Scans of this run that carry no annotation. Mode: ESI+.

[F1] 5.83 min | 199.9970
> 120.953 <7>
> 122.948 <4>
> 140.961 <9>
> 150.957 <9>
> 156.967 <6>
> 158.970 <37>
> 174.976 <28>
> 176.981 <100>
> 177.981 <5>
> 194.991 <35>

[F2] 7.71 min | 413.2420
> 180.957 <36>
> 184.073 <39>
> 198.970 <44>
> 216.979 <56>
> 258.041 <37>
> 264.268 <61>
> 362.261 <85>
> 362.765 <32>
> 371.265 <100>
> 371.770 <35>

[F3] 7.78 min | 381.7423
> 136.931 <18>
> 154.945 <11>
> 172.953 <19>
> 190.964 <11>
> 198.971 <7>
> 216.977 <8>
> 343.194 <100>
> 344.195 <20>
> 361.206 <43>
> 362.210 <15>

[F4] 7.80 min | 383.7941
> 136.932 <16>
> 154.942 <20>
> 172.952 <16>
> 190.966 <16>
> 211.065 <7>
> 337.206 <14>
> 343.193 <100>
> 344.197 <26>
> 361.205 <43>
> 362.209 <16>

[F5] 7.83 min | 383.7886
> 136.932 <26>
> 154.941 <35>
> 172.953 <29>
> 190.964 <19>
> 212.984 <11>
> 337.206 <12>
> 343.196 <100>
> 344.199 <24>
> 361.206 <54>
> 362.211 <16>

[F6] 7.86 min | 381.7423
> 136.932 <18>
> 154.945 <14>
> 172.953 <19>
> 190.963 <19>
> 210.966 <9>
> 215.997 <8>
> 343.194 <100>
> 344.198 <27>
> 361.206 <41>
> 362.212 <11>

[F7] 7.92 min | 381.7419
> 136.931 <10>
> 154.942 <27>
> 172.952 <19>
> 190.961 <17>
> 210.970 <8>
> 242.063 <7>
> 343.195 <100>
> 344.198 <12>
> 361.204 <57>
> 362.209 <13>

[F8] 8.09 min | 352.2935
> 86.096 <7>
> 124.999 <17>
> 184.073 <100>
> 264.269 <68>
> 265.270 <9>

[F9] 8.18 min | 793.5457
> 184.073 <82>
> 542.493 <41>
> 543.495 <20>
> 605.551 <14>
> 651.536 <28>
> 652.537 <18>
> 666.483 <89>
> 667.488 <30>
> 725.557 <100>
> 726.562 <45>

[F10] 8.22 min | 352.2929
> 86.097 <6>
> 125.000 <19>
> 184.074 <100>
> 185.077 <4>
> 256.265 <5>
> 264.269 <69>
> 265.271 <10>

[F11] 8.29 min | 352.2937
> 86.097 <10>
> 125.000 <14>
> 184.074 <100>
> 185.076 <6>
> 264.269 <61>
> 265.273 <10>

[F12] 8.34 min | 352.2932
> 86.097 <7>
> 125.000 <20>
> 184.074 <100>
> 185.078 <6>
> 264.270 <68>
> 265.272 <12>

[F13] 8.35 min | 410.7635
> 184.074 <24>
> 198.968 <29>
> 216.979 <25>
> 264.270 <24>
> 319.195 <21>
> 337.206 <100>
> 338.212 <19>
> 355.214 <14>
> 362.258 <27>
> 371.268 <33>

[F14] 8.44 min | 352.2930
> 86.096 <8>
> 125.001 <17>
> 184.073 <100>
> 185.075 <6>
> 264.270 <61>
> 265.272 <13>

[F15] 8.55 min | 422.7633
> 86.097 <7>
> 124.999 <6>
> 163.016 <21>
> 184.075 <6>
> 240.914 <6>
> 331.212 <13>
> 367.195 <100>
> 368.199 <31>
> 385.207 <10>
> 419.258 <9>

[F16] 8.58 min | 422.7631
> 86.096 <11>
> 125.002 <10>
> 163.017 <19>
> 184.072 <9>
> 331.214 <10>
> 343.193 <7>
> 367.194 <100>
> 368.202 <23>
> 371.190 <5>
> 385.207 <13>

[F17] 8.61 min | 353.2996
> 86.096 <7>
> 125.000 <17>
> 184.075 <100>
> 264.270 <41>
> 265.275 <13>

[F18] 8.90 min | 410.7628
> 86.097 <12>
> 124.999 <17>
> 163.014 <28>
> 181.026 <7>
> 184.073 <9>
> 331.219 <8>
> 343.195 <100>
> 344.199 <19>
> 361.205 <51>
> 362.212 <17>

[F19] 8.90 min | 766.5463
> 86.097 <7>
> 146.981 <25>
> 184.073 <100>
> 621.492 <9>
> 623.494 <11>
> 625.518 <9>
> 627.534 <15>
> 628.536 <7>
> 728.526 <8>
> 745.481 <9>

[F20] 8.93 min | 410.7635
> 86.095 <10>
> 163.015 <25>
> 184.074 <12>
> 313.205 <7>
> 331.215 <9>
> 337.198 <5>
> 343.194 <100>
> 344.197 <17>
> 361.204 <59>
> 362.200 <10>

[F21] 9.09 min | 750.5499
> 146.982 <100>
> 184.073 <33>
> 361.274 <22>
> 387.290 <13>
> 549.488 <43>
> 571.470 <71>
> 572.476 <16>
> 611.539 <16>
> 695.463 <73>
> 696.465 <20>

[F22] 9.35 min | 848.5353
> 146.982 <28>
> 575.507 <8>
> 597.486 <20>
> 598.486 <7>
> 721.478 <30>
> 722.479 <16>
> 780.552 <100>
> 781.555 <40>
> 782.556 <10>

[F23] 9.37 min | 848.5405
> 146.982 <30>
> 184.075 <6>
> 575.505 <10>
> 597.486 <26>
> 598.490 <10>
> 721.479 <38>
> 722.482 <14>
> 780.552 <100>
> 781.554 <56>
> 782.560 <13>

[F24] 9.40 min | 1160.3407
> 146.982 <16>
> 184.073 <36>
> 597.485 <11>
> 721.479 <21>
> 722.481 <10>
> 758.571 <9>
> 780.552 <100>
> 781.554 <48>
> 782.560 <14>
> 804.555 <12>

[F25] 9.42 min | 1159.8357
> 146.982 <18>
> 184.073 <40>
> 597.485 <16>
> 721.477 <26>
> 722.479 <11>
> 758.566 <9>
> 780.551 <100>
> 781.552 <49>
> 782.561 <13>
> 804.548 <9>

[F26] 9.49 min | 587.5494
> 587.550 <100>

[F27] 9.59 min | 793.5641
> 120.966 <22>
> 146.982 <37>
> 164.009 <57>
> 184.073 <100>
> 649.516 <58>
> 650.522 <29>
> 747.494 <40>
> 748.496 <20>
> 790.537 <55>
> 791.541 <33>

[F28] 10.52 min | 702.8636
> 90.980 <5>
> 158.965 <26>
> 184.070 <4>
> 226.952 <100>
> 294.940 <8>
> 339.288 <7>
> 362.927 <12>
> 430.916 <6>

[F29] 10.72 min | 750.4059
> 361.274 <12>
> 709.380 <100>
> 710.384 <45>
> 711.379 <47>
> 712.383 <18>

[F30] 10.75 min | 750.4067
> 361.275 <6>
> 709.381 <100>
> 710.383 <47>
> 711.380 <52>
> 712.385 <19>

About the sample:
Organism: Mus musculus
Mass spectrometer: impact
Preparation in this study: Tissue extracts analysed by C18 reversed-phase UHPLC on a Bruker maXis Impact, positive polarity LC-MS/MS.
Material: uterus
Method: C18 RP-UHPLC positive maXis Impact
